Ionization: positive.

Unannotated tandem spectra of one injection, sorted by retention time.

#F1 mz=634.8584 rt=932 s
main peaks at m/z 225.0510; 226.9516; 361.0307; 362.9256; 430.9138.
other peaks at m/z 225.0654; 226.9808; 238.8961; 294.9176; 361.0159; 362.9809; 413.2723; 454.1259; 498.9063.

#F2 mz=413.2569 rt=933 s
main peaks at m/z 225.0501; 226.9554; 226.9692; 249.0383; 269.0233; 288.9250; 338.8942; 345.0529; 345.0784; 345.1100; 356.2935; 368.9557; 387.9888; 388.0035.

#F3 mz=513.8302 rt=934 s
main peaks at m/z 225.0546; 226.9547; 242.9270; 283.1758; 294.7900; 296.8055; 308.9001; 361.0236; 381.7923; 471.7950; 471.8008.
other peaks at m/z 243.2351; 327.2000; 335.0301.

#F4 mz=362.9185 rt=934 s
main peaks at m/z 225.0532; 226.0544; 226.9532.
other peaks at m/z 225.0373; 226.9807; 227.0603; 246.9363; 259.0807; 264.9681; 278.8987; 288.2325; 294.9387; 323.9578; 345.1393.

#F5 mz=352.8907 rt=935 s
main peaks at m/z 203.0999; 208.8846; 216.9342; 224.8766; 225.0571; 244.9869; 245.1172; 245.1283; 262.9958; 267.8915; 277.3466; 282.2732; 296.3321; 305.1240.

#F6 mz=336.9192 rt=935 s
main peaks at m/z 200.9676; 203.1064; 209.2343; 215.9028; 225.0538; 226.8968; 234.9825; 236.1690; 239.8863; 245.1091; 252.9355; 263.1349; 267.0954; 280.8650.

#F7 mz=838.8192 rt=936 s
main peaks at m/z 226.9517; 430.9114.
other peaks at m/z 198.9566; 225.0537; 226.9880; 242.9238; 294.9398; 312.8951; 362.9234; 508.8079; 566.8848; 566.8993; 634.8762; 702.8765.

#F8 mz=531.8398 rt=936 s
main peaks at m/z 225.0519; 225.0682; 226.9527; 258.9687; 265.0475; 329.2090; 329.2336; 361.0238; 453.7887; 471.7979; 489.8080.
other peaks at m/z 200.9478; 330.9155; 335.0309.

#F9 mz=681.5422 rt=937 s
main peaks at m/z 200.9550; 226.9522; 303.2253; 379.3359; 380.3333; 380.3512; 381.3452; 430.9126; 495.2686.
other peaks at m/z 243.9357; 304.2325; 309.2643; 362.9218; 663.4482.

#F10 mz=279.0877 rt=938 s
main peaks at m/z 201.0466; 201.0572; 219.0564; 250.1835.
other peaks at m/z 194.9907; 196.0052; 201.0718; 202.0541; 212.0737; 218.0223; 219.0769; 225.0488; 236.1619; 249.1954.

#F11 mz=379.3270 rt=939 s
main peaks at m/z 195.1221; 203.0731; 208.8811; 213.1626; 227.1789; 236.8786; 253.1944; 254.8747; 254.8875; 311.1187; 337.9645; 337.9789; 363.2181; 377.3229.

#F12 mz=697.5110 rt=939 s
main peaks at m/z 225.0552; 226.9524; 247.0379; 265.0354; 288.9160; 288.9311; 361.0225; 362.9238; 416.9781; 424.8892; 430.9181.
other peaks at m/z 242.9259; 354.8942; 396.8519.

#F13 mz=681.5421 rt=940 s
main peaks at m/z 226.9519; 226.9645; 303.2281; 304.2328; 379.3362; 380.3425; 381.3457.
other peaks at m/z 213.1602; 225.0500; 253.2076; 309.2571; 362.9301; 498.9021; 664.4621.

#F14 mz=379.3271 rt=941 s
main peaks at m/z 195.1266; 203.0723; 208.8828; 211.1461; 225.0534; 226.8938; 251.8642; 252.9555; 253.1963; 294.9411; 337.9789; 377.3199; 377.3346; 379.3297.

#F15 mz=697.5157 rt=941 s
main peaks at m/z 216.9247; 225.0517; 226.9522; 226.9639; 256.9734; 288.9174; 309.2797; 333.0531; 362.9203; 424.8816; 424.9054.
other peaks at m/z 242.9247; 293.0410; 492.8707.

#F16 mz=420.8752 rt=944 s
main peaks at m/z 203.0715; 216.9199; 216.9331; 218.9247; 220.9367; 225.0557; 226.9529; 239.1490.
other peaks at m/z 226.0557; 273.1814; 303.3351; 307.8097; 348.9778; 358.9313.

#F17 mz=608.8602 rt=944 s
main peaks at m/z 200.9532; 225.0563; 226.9515; 227.9557; 255.2268; 336.9259; 361.0286; 362.9256; 404.9139; 404.9374; 405.9213; 472.8981.
other peaks at m/z 267.9228; 455.8897.

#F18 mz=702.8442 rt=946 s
main peaks at m/z 225.0530; 226.9515; 362.9244; 430.9121; 498.9010; 566.8832.
other peaks at m/z 242.9258; 250.2538; 267.0917; 294.9350; 315.0181; 336.9302; 361.0293; 430.9401.

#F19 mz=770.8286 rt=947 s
main peaks at m/z 225.0541; 226.9511; 430.9087; 498.9027.
other peaks at m/z 226.9714; 227.9546; 242.9198; 242.9310; 294.9410; 362.9290; 422.8861; 500.9019; 566.8922; 634.8709.

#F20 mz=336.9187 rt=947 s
main peaks at m/z 217.0988; 218.8889; 225.0531; 226.8973; 234.9449; 245.1219; 252.2130; 253.9518; 267.1025; 269.8594; 283.0968; 293.9259; 303.3043; 322.3398.

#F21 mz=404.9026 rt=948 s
main peaks at m/z 195.1233; 200.9508; 203.0039; 225.0580; 226.9590; 245.1076; 277.2166; 284.9775; 311.0344; 342.1625; 346.9389; 357.7224; 360.3307; 363.0431.

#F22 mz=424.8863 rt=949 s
main peaks at m/z 203.0713; 245.1181.
other peaks at m/z 218.9182; 220.9344; 225.0525; 226.9517; 239.1480; 246.1184; 246.1387; 247.1173; 247.1320; 288.9233; 288.9426; 355.0107.

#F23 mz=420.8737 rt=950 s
main peaks at m/z 216.9227; 218.9213; 225.0470; 226.9501; 252.9672; 284.9140; 288.9276; 351.0037.
other peaks at m/z 239.9313; 293.2229; 301.2750; 353.3178; 355.0262; 373.2110.

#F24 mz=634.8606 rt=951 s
main peaks at m/z 225.0530; 226.9528; 361.0269; 362.9266; 430.9118.
other peaks at m/z 216.9252; 293.0410; 294.9226; 294.9425; 361.0537; 362.9481; 362.9566; 363.0002; 498.8995.

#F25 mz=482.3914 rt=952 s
main peaks at m/z 210.1675; 225.0560; 226.9496; 227.9528; 239.1523; 280.8874; 283.1795; 294.9434; 345.0809; 345.1151; 346.8933; 361.0196; 387.9919; 472.8921.

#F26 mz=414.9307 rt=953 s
main peaks at m/z 210.9784; 225.0516; 226.9532; 229.0774; 345.0807; 387.9630; 413.2628.
other peaks at m/z 218.9200; 247.1721; 273.2194; 294.9030; 302.1471; 303.0578; 303.2284.

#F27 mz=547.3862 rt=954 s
main peaks at m/z 225.0533; 226.9528; 305.1387; 323.1490.
other peaks at m/z 211.0225; 226.0624; 294.9316; 305.1667; 306.1426; 347.1602; 362.9220; 394.8830; 479.2394; 522.0745.

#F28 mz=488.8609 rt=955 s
main peaks at m/z 216.9232; 225.0515; 226.9502; 284.9632; 352.9005.
other peaks at m/z 226.9728; 242.9186; 266.9448; 306.2819; 361.0575; 394.9988; 457.0683; 460.8379; 471.7793.

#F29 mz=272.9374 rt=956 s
main peaks at m/z 203.0650; 205.0439; 207.0589; 219.2151; 225.0565; 235.1843; 237.2193; 240.0665.
other peaks at m/z 211.2052; 219.0089; 225.2256; 230.1618; 231.0381; 244.7737.

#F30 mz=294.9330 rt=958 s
main peaks at m/z 203.0714; 225.0524; 226.0544; 226.9512; 227.0497.
other peaks at m/z 203.0912; 213.0959; 217.0424; 221.1152; 227.9493; 231.1708; 245.1139; 280.9399; 293.1024.

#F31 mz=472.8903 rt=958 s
main peaks at m/z 200.9534; 200.9697; 226.9519; 336.9245.
other peaks at m/z 208.8868; 225.0540; 226.0442; 226.9768; 267.1004; 268.9599; 288.9203; 288.9334; 294.9173; 379.0312.

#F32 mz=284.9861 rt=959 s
main peaks at m/z 202.9690; 213.1629; 217.0470; 227.1434; 239.0501; 241.0898; 251.2075; 251.2415; 252.1352; 265.2547; 268.0970; 268.1301; 282.1600; 283.1483.

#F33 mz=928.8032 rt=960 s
main peaks at m/z 226.9533; 362.9246; 599.4988; 631.5652; 632.5694.
other peaks at m/z 225.0527; 245.2314; 263.2355; 336.9263; 430.9001; 430.9164; 599.5605; 600.5018; 633.5903.

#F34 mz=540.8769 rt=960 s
main peaks at m/z 200.9532; 225.0527; 226.9509; 327.1977; 336.9291; 404.9086.
other peaks at m/z 242.9230; 267.1001; 268.9392; 311.0242; 336.7982; 362.9329; 379.0261; 469.7977.

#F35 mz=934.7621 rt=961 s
main peaks at m/z 216.9228; 226.9503; 226.9668; 362.9084; 362.9220; 362.9380; 430.9083; 621.4843; 653.5430.
other peaks at m/z 200.9501; 226.9924; 352.9017; 599.4946; 599.5129.

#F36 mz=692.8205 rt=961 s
main peaks at m/z 216.9246; 225.0522; 226.9520; 361.0234; 420.8784; 430.9089.
other peaks at m/z 220.9334; 288.9187; 293.0387; 352.8960; 421.0608; 422.8642; 430.9251; 490.8717.

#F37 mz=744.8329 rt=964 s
main peaks at m/z 200.9519; 225.0509; 226.9531; 361.0262; 362.9319; 430.9150; 472.8979; 540.8852.
other peaks at m/z 200.9740; 247.0343; 352.8997; 356.9232; 379.0260; 608.8732.

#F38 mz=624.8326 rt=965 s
main peaks at m/z 200.9502; 216.9240; 225.0563; 226.9518; 352.9007; 361.0241; 362.9265; 420.8901; 492.8882.
other peaks at m/z 198.9568; 225.0373; 226.9736; 284.9585; 327.0110.

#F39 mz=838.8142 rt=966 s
main peaks at m/z 226.9530; 362.9342; 430.9143.
other peaks at m/z 225.0543; 226.9848; 227.9561; 294.9402; 361.0292; 497.0011; 498.9004; 551.5078; 566.8901; 634.8882; 702.8570.

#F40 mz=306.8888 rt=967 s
main peaks at m/z 200.9958; 203.0732; 225.0327; 238.1917; 245.1150; 259.0708; 264.1514; 287.0201; 291.2028; 291.2733.
other peaks at m/z 217.1281; 217.9613; 227.1849; 245.1474.

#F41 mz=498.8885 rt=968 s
main peaks at m/z 225.0531; 226.9513.
other peaks at m/z 226.0575; 226.9687; 226.9880; 283.1768; 285.1814; 293.0387; 294.9401; 295.9147; 361.0313; 362.9288; 430.0375; 430.9227.

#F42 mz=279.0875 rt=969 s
main peaks at m/z 201.0455; 201.0596; 219.0572.
other peaks at m/z 194.9864; 197.9840; 201.0804; 202.0715; 215.0579; 233.1183; 234.1548; 235.1608; 250.1847; 250.3009; 263.2416.

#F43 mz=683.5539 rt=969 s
main peaks at m/z 200.9496; 225.0491; 226.9516; 262.9252; 351.0053; 361.0261; 362.9240; 430.9067; 430.9177; 681.5413.
other peaks at m/z 327.0206; 418.9805; 424.8939; 664.4564.

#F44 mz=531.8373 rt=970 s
main peaks at m/z 200.9480; 225.0538; 225.0743; 226.9537; 288.9235; 336.8073; 426.8020; 471.7856.
other peaks at m/z 200.9582; 226.0557; 270.9557; 330.8060; 361.0334; 467.8325.

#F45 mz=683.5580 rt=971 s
main peaks at m/z 200.9557; 226.9514; 226.9642; 495.2682.
other peaks at m/z 220.9361; 225.0525; 242.9255; 265.0446; 293.0468; 362.9267; 382.3476; 430.9207; 488.8750; 656.1427.

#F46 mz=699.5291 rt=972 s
main peaks at m/z 225.0519; 226.9526; 362.9261; 430.9120.
other peaks at m/z 200.9533; 216.9238; 225.0626; 226.9747; 242.9230; 288.9215; 333.0388; 361.0219; 430.9298; 498.9016.

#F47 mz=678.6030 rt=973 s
main peaks at m/z 255.2096; 381.3525; 382.3548.
other peaks at m/z 200.9519; 226.9525; 256.2156; 263.2382; 297.2578; 311.2686; 336.9308; 379.3385; 404.9119; 472.8949; 663.4468.

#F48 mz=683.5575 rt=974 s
main peaks at m/z 216.9257; 225.0540; 226.9508; 256.2142; 361.0257; 362.9248; 381.3551; 430.9087.
other peaks at m/z 245.2145; 253.9440; 265.0428; 303.2343; 311.0431; 664.4445.

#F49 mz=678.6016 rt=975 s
main peaks at m/z 255.2111; 381.3520; 382.3568.
other peaks at m/z 200.9533; 215.1782; 226.9515; 256.2132; 263.2359; 297.2554; 379.3338; 381.4095; 382.3915; 495.2676; 661.5933.

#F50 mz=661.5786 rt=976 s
main peaks at m/z 205.1913; 225.0525; 226.9505; 226.9767; 232.9075; 288.9245; 294.9380; 361.0311; 362.9293; 398.8310; 404.9270; 425.0148; 430.9103; 442.8688.

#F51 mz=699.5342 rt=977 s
main peaks at m/z 225.0538; 226.9517; 361.0300; 362.9237; 430.9180; 566.8962.
other peaks at m/z 200.9560; 216.9266; 226.9783; 247.0333; 293.0386; 300.9043; 498.9095; 634.8773.

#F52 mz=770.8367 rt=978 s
main peaks at m/z 226.9515; 498.8967.
other peaks at m/z 200.9416; 200.9548; 225.0541; 293.0430; 294.9397; 362.9173; 362.9323; 362.9482; 430.9131; 566.8848; 634.8701; 634.8923.

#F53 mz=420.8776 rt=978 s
main peaks at m/z 216.9210; 218.9190; 226.9510; 239.1446; 262.8543; 284.9969.
other peaks at m/z 198.9696; 220.9319; 223.1399; 253.1961; 262.9337; 279.1698; 304.9589; 308.1691.

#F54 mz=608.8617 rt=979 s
main peaks at m/z 200.9514; 225.0522; 226.9545; 336.9265; 361.0262; 362.9305; 404.9124; 472.8958.
other peaks at m/z 200.9675; 204.9859; 220.9233; 288.9269; 311.0373; 474.9359.

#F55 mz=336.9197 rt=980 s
main peaks at m/z 196.9193; 200.9534; 216.9252; 222.8999; 225.0553; 225.0740; 226.9519; 229.1920; 236.8728; 237.2075; 252.9891; 268.1095; 280.9220; 295.9211.

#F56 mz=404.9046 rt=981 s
main peaks at m/z 200.9539; 214.2505; 216.9229; 218.9228; 219.8833; 224.0876; 225.0533; 266.9178; 268.8997; 275.8953; 294.9529; 308.9650; 313.8073; 402.2759.

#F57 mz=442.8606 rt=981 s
main peaks at m/z 219.1675; 220.9329; 225.0512; 226.9503; 239.2442; 260.8884; 260.9146; 288.8643; 294.9266; 306.8973; 308.8858; 346.0157; 346.9910; 441.3018.

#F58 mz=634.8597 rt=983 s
main peaks at m/z 225.0528; 226.9511; 362.9268; 430.9194.
other peaks at m/z 208.8871; 226.0565; 293.0379; 294.9202; 294.9466; 361.0130; 361.0292; 362.9666; 457.8909; 498.8972.

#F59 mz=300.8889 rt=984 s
main peaks at m/z 202.1368; 223.1033; 225.1406; 231.8975; 232.9781; 245.1148; 245.1498; 245.9726; 249.2606; 259.1570; 266.2604; 284.0118; 285.0188; 285.2101.

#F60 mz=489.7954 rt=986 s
main peaks at m/z 216.9234; 225.0548; 226.9520; 423.0039.
other peaks at m/z 209.1059; 218.9195; 225.0965; 288.9689; 315.1928; 334.9415; 351.1516; 355.1329; 404.9207; 430.9230.

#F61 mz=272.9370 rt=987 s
main peaks at m/z 203.0759; 225.0533.
other peaks at m/z 202.0236; 205.0702; 214.1094; 215.1095; 217.0109; 217.0830; 222.8793; 225.1475; 229.0947; 243.0571; 256.2255; 271.2039.

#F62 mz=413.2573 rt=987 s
main peaks at m/z 216.9175; 220.9377; 225.0554; 226.9545; 226.9691; 260.9171; 277.0692; 278.8920; 285.0176; 345.0754; 346.0727; 364.9034; 370.9816; 411.3586.

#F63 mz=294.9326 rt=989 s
main peaks at m/z 203.0737; 225.0545; 226.0550; 226.9511.
other peaks at m/z 204.0740; 219.0655; 224.2343; 225.0993; 226.0396; 236.0654; 247.0108; 261.1768; 279.2721; 280.1476.

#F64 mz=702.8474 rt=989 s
main peaks at m/z 226.9514; 362.9221; 430.9122; 498.8983.
other peaks at m/z 225.0541; 226.9727; 293.0511; 294.9347; 430.8893; 431.9132; 566.8835; 566.9063; 634.8981; 699.5521.

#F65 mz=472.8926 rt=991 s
main peaks at m/z 200.9558; 216.9240; 225.0513; 226.9526; 226.9677; 294.9249.
other peaks at m/z 226.8980; 288.9215; 294.9660; 336.9272; 345.0738; 361.0247; 379.0360; 470.3473.

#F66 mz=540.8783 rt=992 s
main peaks at m/z 200.9528; 225.0563; 226.9496; 270.9819; 327.2010; 330.8412; 335.0374; 336.9275; 336.9534; 538.4017.
other peaks at m/z 327.2271; 335.0836; 336.9988; 404.9208.

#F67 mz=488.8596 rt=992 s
main peaks at m/z 198.9485; 200.9515; 216.9209; 218.9207; 225.0518; 226.9537; 311.0323; 361.0258; 439.0577.
other peaks at m/z 307.2203; 308.9315; 310.9945; 352.9525; 476.9069.

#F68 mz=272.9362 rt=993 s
main peaks at m/z 209.1258; 223.9524; 225.0396; 225.0550; 225.2233; 226.0557; 226.0856; 227.0280; 236.1995; 242.9807; 254.1079; 254.2494; 255.1754; 256.2843.

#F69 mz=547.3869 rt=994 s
main peaks at m/z 225.0522; 226.9513; 305.1370; 306.1433; 323.1440.
other peaks at m/z 332.9108; 336.8022; 362.9324; 419.3558; 435.2806; 471.7933; 478.9352; 489.8116; 522.0502.

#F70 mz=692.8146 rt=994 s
main peaks at m/z 216.9228; 225.0528; 226.9538; 395.3650; 420.8761.
other peaks at m/z 200.9621; 226.9773; 227.9600; 272.9436; 333.0372; 352.8989; 362.9294; 396.3695; 488.8748.

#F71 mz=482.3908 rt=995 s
main peaks at m/z 200.9574; 225.0527; 226.9525; 283.1721; 387.9928.
other peaks at m/z 220.9341; 226.0592; 258.9576; 278.8872; 284.1779; 301.1421; 301.2085; 345.0710; 367.0602.

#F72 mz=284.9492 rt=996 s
main peaks at m/z 198.1369; 200.0398; 201.0522; 214.1071; 218.9160; 233.2234; 238.0854; 241.0280; 242.0986; 243.2648; 245.1234; 251.0818; 252.2008; 283.1740.

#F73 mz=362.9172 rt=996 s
main peaks at m/z 225.0514; 226.9528; 227.9546.
other peaks at m/z 206.8893; 209.0903; 217.0217; 221.8885; 225.0836; 225.9084; 226.0552; 233.8551; 285.1248; 296.8620; 323.9633.

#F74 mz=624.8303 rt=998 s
main peaks at m/z 200.9509; 216.9223; 225.0522; 226.9520; 352.8982; 362.9278; 420.8889; 420.9085; 498.9077.
other peaks at m/z 226.0560; 247.0292; 362.0332; 420.8765; 430.9186.

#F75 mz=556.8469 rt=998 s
main peaks at m/z 200.9521; 216.9258; 216.9368; 218.9191; 225.0509; 226.9522; 352.8958; 362.9192.
other peaks at m/z 226.0519; 242.9688; 272.9402; 361.0300; 371.2227; 539.4161.

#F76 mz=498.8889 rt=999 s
main peaks at m/z 225.0535; 226.9515.
other peaks at m/z 226.0565; 226.9761; 227.9543; 283.1793; 283.2603; 293.0374; 294.9385; 361.0252; 361.0553; 362.0258; 362.9255; 430.9116.

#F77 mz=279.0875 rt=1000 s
main peaks at m/z 201.0467; 201.0713; 203.0772; 219.0547.
other peaks at m/z 197.1277; 205.0146; 209.0793; 210.9827; 217.0221; 226.9473; 232.0444; 235.1890; 245.1522; 253.0548.

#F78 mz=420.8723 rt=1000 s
main peaks at m/z 216.9241; 225.0538; 226.9516.
other peaks at m/z 198.9436; 216.9748; 218.9203; 220.9342; 226.9725; 245.1090; 245.1234; 252.9525; 305.0276; 323.9743; 355.0059.

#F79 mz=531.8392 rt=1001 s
main peaks at m/z 216.9252; 225.0508; 226.9507; 226.9692; 288.9204; 318.7999; 326.8903; 329.2198; 336.8042; 361.0282; 362.9237; 453.7785; 471.7975; 489.8031.

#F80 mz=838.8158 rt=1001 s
main peaks at m/z 226.9517; 362.9243; 430.9152; 702.8560.
other peaks at m/z 200.9529; 225.0499; 226.9777; 242.9199; 242.9518; 361.0308; 430.8994; 498.8864; 566.8841; 634.8777.

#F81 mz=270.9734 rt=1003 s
main peaks at m/z 196.9364; 202.1585; 207.1095; 225.0527; 226.0580; 251.1468; 253.1741; 256.2622; 268.3076; 269.1432.
other peaks at m/z 210.0521; 218.2484; 225.1613; 253.9981.

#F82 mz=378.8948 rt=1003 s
main peaks at m/z 195.1222; 208.8794; 214.1497; 219.8683; 226.8864; 242.9306; 244.9030; 254.8869; 255.1216; 296.9369; 322.9386; 322.9555; 337.9842; 364.1727.

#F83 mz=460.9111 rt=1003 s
main peaks at m/z 198.9571; 200.9504; 225.0523; 226.9519; 281.0463.
other peaks at m/z 225.0625; 264.8734; 265.0478; 267.1154; 294.8135; 349.0263; 352.9273; 369.8090; 398.9913.

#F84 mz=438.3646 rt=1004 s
main peaks at m/z 226.9529; 232.9118; 239.1501; 243.9436; 300.8909; 371.1628.
other peaks at m/z 216.9094; 240.1519; 242.9068; 254.8893; 259.1078; 303.1591; 324.8456; 419.3773.

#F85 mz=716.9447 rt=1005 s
main peaks at m/z 198.9550; 225.0514; 226.9524; 361.0247; 423.4020; 430.9145.
other peaks at m/z 231.2100; 293.0423; 333.9988; 414.8894; 447.9106; 492.8842; 580.9561; 582.8568.

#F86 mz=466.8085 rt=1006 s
main peaks at m/z 226.9499; 245.1205; 246.1178; 283.1702; 283.1821.
other peaks at m/z 207.0523; 216.9409; 229.8831; 245.1562; 252.9998; 262.9400; 263.1392; 361.0311; 363.8074.

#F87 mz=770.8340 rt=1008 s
main peaks at m/z 226.9529; 362.9251; 430.9143; 498.9019.
other peaks at m/z 200.9515; 225.0486; 226.9874; 227.9539; 242.9257; 265.0406; 288.9265; 566.8763; 634.8704; 702.8805.

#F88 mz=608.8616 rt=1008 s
main peaks at m/z 200.9495; 225.0545; 226.9541; 268.1009; 336.9311; 362.0323; 362.9247; 362.9403; 404.9134; 472.8972.
other peaks at m/z 216.9217; 226.9703; 352.9012; 540.8983.

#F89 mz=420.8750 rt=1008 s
main peaks at m/z 216.9221; 218.9207; 225.0556; 226.9520.
other peaks at m/z 200.9557; 231.2029; 240.0522; 268.8816; 293.9258; 313.1687; 334.9519; 352.8941; 377.9636; 419.2675.

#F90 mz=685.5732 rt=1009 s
main peaks at m/z 225.0535; 226.9494; 265.0469; 332.9099; 361.0257; 430.8997; 430.9145; 466.8188.
other peaks at m/z 242.9291; 294.9274; 325.0118; 414.9390; 420.8794; 656.1366.

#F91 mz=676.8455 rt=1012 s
main peaks at m/z 200.9527; 225.0516; 226.9488; 336.9221; 362.9353; 383.3682; 404.9114; 430.9181; 663.4601.
other peaks at m/z 226.9707; 267.1002; 301.2915; 430.9243; 472.9074.
